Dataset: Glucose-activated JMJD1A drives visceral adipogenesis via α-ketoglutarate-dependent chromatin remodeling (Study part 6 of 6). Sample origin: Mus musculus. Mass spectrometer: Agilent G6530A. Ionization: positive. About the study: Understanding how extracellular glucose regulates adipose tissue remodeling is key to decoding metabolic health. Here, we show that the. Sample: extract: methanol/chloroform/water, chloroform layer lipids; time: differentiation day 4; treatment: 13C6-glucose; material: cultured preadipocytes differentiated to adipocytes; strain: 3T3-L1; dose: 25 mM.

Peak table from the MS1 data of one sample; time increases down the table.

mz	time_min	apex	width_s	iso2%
1410.036	9.82	3.4e2	4	-
261.149	9.82	3.4e2	11	-
207.162	9.82	3.3e2	7	-
1526.138	9.82	3.1e2	13	-
757.562	9.82	2.9e2	8	-
728.573	9.83	1.2e3	9	-
1564.122	9.83	7.0e2	11	46
142.123	9.83	4.6e2	17	-
760.787	9.83	3.5e2	3	-
248.164	9.83	3.0e2	5	-
1379.998	9.84	1.1e3	7	38
549.486	9.84	6.0e2	11	-
366.372	9.84	5.5e2	25	-
185.115	9.84	4.0e2	9	-
699.533	9.84	3.5e2	12	-
400.286	9.85	8.6e2	29	-
795.573	9.85	5.5e2	9	-
811.585	9.85	4.1e2	11	-
111.092	9.85	3.9e2	8	-
1411.044	9.85	2.9e2	8	-
387.274	9.85	2.9e2	9	-
472.433	9.85	2.7e2	15	-
438.503	9.86	9.8e2	10	-
151.095	9.86	7.5e2	6	-
187.126	9.87	5.8e2	8	-
439.380	9.87	4.7e2	7	-
531.469	9.87	2.7e2	7	-
528.461	9.88	7.0e2	7	-
439.375	9.88	4.6e2	14	-
414.303	9.88	4.4e2	15	-
1472.064	9.88	4.2e2	8	-
372.255	9.88	4.0e2	34	-
752.527	9.89	1.1e3	5	-
225.133	9.89	3.6e2	45	-
237.181	9.89	3.3e2	29	-
280.160	9.89	3.1e2	16	-
491.457	9.90	4.0e2	9	-
188.132	9.90	3.2e2	9	-
401.290	9.90	3.2e2	7	-
672.493	9.90	2.8e2	5	-
788.588	9.91	1.1e3	8	-
744.554	9.91	1.0e3	9	-
111.088	9.91	3.2e2	4	-
818.623	9.93	9.0e2	11	-
660.495	9.93	8.2e2	7	-
791.587	9.93	7.0e2	6	-
114.109	9.93	3.4e2	17	-
810.675	9.93	3.0e2	5	-
1481.102	9.93	2.7e2	3	-
780.604	9.94	1.1e3	6	-
842.591	9.94	6.0e2	7	-
1498.091	9.94	4.9e2	6	67
269.214	9.94	4.4e2	26	-
1406.018	9.94	3.7e2	7	56
1474.080	9.95	1.2e3	8	48
694.553	9.95	4.4e2	6	-
1437.060	9.95	3.0e2	13	-
575.501	9.96	6.7e2	10	-
819.625	9.96	4.5e2	15	-
101.066	9.96	4.0e2	22	-
393.290	9.96	3.9e2	21	-
255.230	9.96	3.0e2	5	-
542.512	9.96	2.8e2	4	-
522.503	9.96	2.8e2	3	-
312.326	9.97	6.9e2	34	-
1528.117	9.97	6.6e2	9	-
835.598	9.97	6.2e2	9	-
339.341	9.97	3.3e2	3	-
144.105	9.97	2.8e2	15	-
540.517	9.98	3.3e2	5	-
207.163	9.98	3.1e2	5	-
1480.068	9.99	6.2e2	13	-
493.426	9.99	5.4e2	8	-
576.504	9.99	3.6e2	11	-
744.563	10.00	6.4e2	3	-
1510.092	10.00	6.0e2	11	-
705.525	10.00	3.4e2	6	-
1512.132	10.01	2.8e2	5	-
365.356	10.04	4.5e2	21	-
1530.130	10.05	7.6e2	9	-
818.610	10.05	6.3e2	5	-
1498.128	10.05	5.8e2	5	-
1511.090	10.05	4.8e2	7	-
1501.124	10.05	4.4e2	12	-
1524.102	10.05	4.0e2	21	-
774.573	10.05	3.4e2	3	-
199.170	10.05	3.2e2	29	-
768.543	10.06	1.0e3	5	-
1554.139	10.06	9.3e2	7	48
842.615	10.06	7.7e2	5	-
1468.081	10.07	5.4e2	9	57
1486.075	10.08	7.1e2	7	-
284.295	10.08	4.4e2	11	-
1439.040	10.08	3.2e2	10	-
362.339	10.08	2.8e2	6	-
101.108	10.09	6.8e2	22	-
703.569	10.09	4.1e2	11	-
725.543	10.09	4.0e2	6	-
185.115	10.09	2.8e2	29	-
557.484	10.10	7.6e2	7	24
269.213	10.10	5.2e2	9	-
1456.042	10.11	6.8e2	9	59
1481.064	10.11	6.4e2	10	-
686.511	10.11	3.3e2	11	-
237.179	10.11	3.0e2	7	-
111.117	10.11	2.8e2	8	-
1440.035	10.11	2.7e2	6	-
536.501	10.13	6.4e2	7	-
1488.090	10.13	5.0e2	15	-
1438.034	10.13	4.4e2	9	-
404.235	10.14	3.5e2	26	-
366.371	10.15	5.2e2	13	-
142.122	10.15	3.5e2	12	-
1459.086	10.15	2.8e2	5	-
721.570	10.16	1.2e3	9	-
824.579	10.16	8.0e2	7	-
187.128	10.16	6.6e2	32	-
725.528	10.16	5.2e2	9	-
836.602	10.16	4.7e2	11	-
1450.113	10.16	3.6e2	4	-
778.595	10.17	8.7e2	9	64
113.131	10.17	7.8e2	42	-
1490.129	10.17	2.9e2	7	-
710.515	10.18	8.8e2	8	-
793.565	10.18	6.8e2	5	-
818.593	10.19	5.4e2	9	-
396.352	10.19	3.2e2	11	-
114.094	10.19	2.7e2	7	-
100.112	10.20	4.5e2	32	-
1465.133	10.20	3.6e2	5	71
781.602	10.20	3.5e2	11	-
1475.122	10.20	3.1e2	7	-
509.500	10.21	8.6e2	7	-
252.188	10.21	7.9e2	25	-
1518.144	10.21	7.1e2	9	-
1452.119	10.21	6.6e2	7	53
1465.156	10.21	5.6e2	5	46
783.584	10.21	3.9e2	5	-
818.604	10.21	3.8e2	11	-
1544.153	10.21	2.8e2	7	-
1506.134	10.22	1.2e3	8	-
1518.132	10.22	7.4e2	10	-
721.579	10.22	7.0e2	5	-
506.492	10.22	5.6e2	7	-
868.638	10.22	5.6e2	7	-
1450.099	10.22	4.4e2	7	-
1480.132	10.22	4.2e2	8	-
1509.136	10.22	2.9e2	5	-
693.988	10.22	2.7e2	78	-
509.505	10.24	5.3e2	7	-
524.503	10.24	4.0e2	9	-
1438.080	10.25	5.4e2	9	-
1474.111	10.25	3.5e2	5	-
728.525	10.25	3.4e2	11	-
753.600	10.25	3.4e2	6	-
1509.108	10.25	2.9e2	8	-
107.070	10.25	2.8e2	7	-
519.440	10.26	7.3e2	7	-
800.581	10.26	6.9e2	9	21
820.585	10.26	6.7e2	11	-
1482.093	10.26	5.9e2	9	-
1476.110	10.26	5.6e2	14	42
822.594	10.26	3.8e2	11	-
522.449	10.26	3.7e2	6	-
155.107	10.26	2.9e2	7	-
312.326	10.27	6.7e2	18	-
708.537	10.27	6.3e2	9	-
269.216	10.27	4.2e2	18	-
207.161	10.27	3.6e2	17	-
707.544	10.28	6.9e2	3	-
172.147	10.28	6.1e2	15	-
111.091	10.28	4.6e2	20	-
281.209	10.28	4.1e2	7	-
1514.084	10.28	2.8e2	11	-
1494.113	10.28	2.8e2	6	-
1500.100	10.29	6.6e2	9	53
1483.098	10.29	4.5e2	6	45
844.610	10.29	3.4e2	7	-
769.555	10.30	1.1e3	8	-
924.012	10.30	3.5e2	44	-
712.544	10.30	3.5e2	7	-
1478.126	10.30	3.4e2	20	-
436.340	10.31	6.5e2	54	-
806.593	10.31	2.8e2	7	-
387.275	10.31	2.8e2	31	-
1408.060	10.32	5.9e2	7	42
699.514	10.32	5.9e2	7	-
284.295	10.32	3.7e2	13	-
448.291	10.34	3.2e2	23	-
109.074	10.34	3.1e2	31	-
135.102	10.35	7.5e2	21	-
1440.061	10.35	4.4e2	10	69
365.361	10.35	3.8e2	22	-
818.590	10.35	3.4e2	7	-
698.510	10.36	1.2e3	9	-
281.212	10.36	3.6e2	11	-
297.243	10.36	3.1e2	11	-
122.097	10.37	4.0e2	18	-
800.600	10.37	3.9e2	5	-
782.566	10.38	5.2e2	14	-
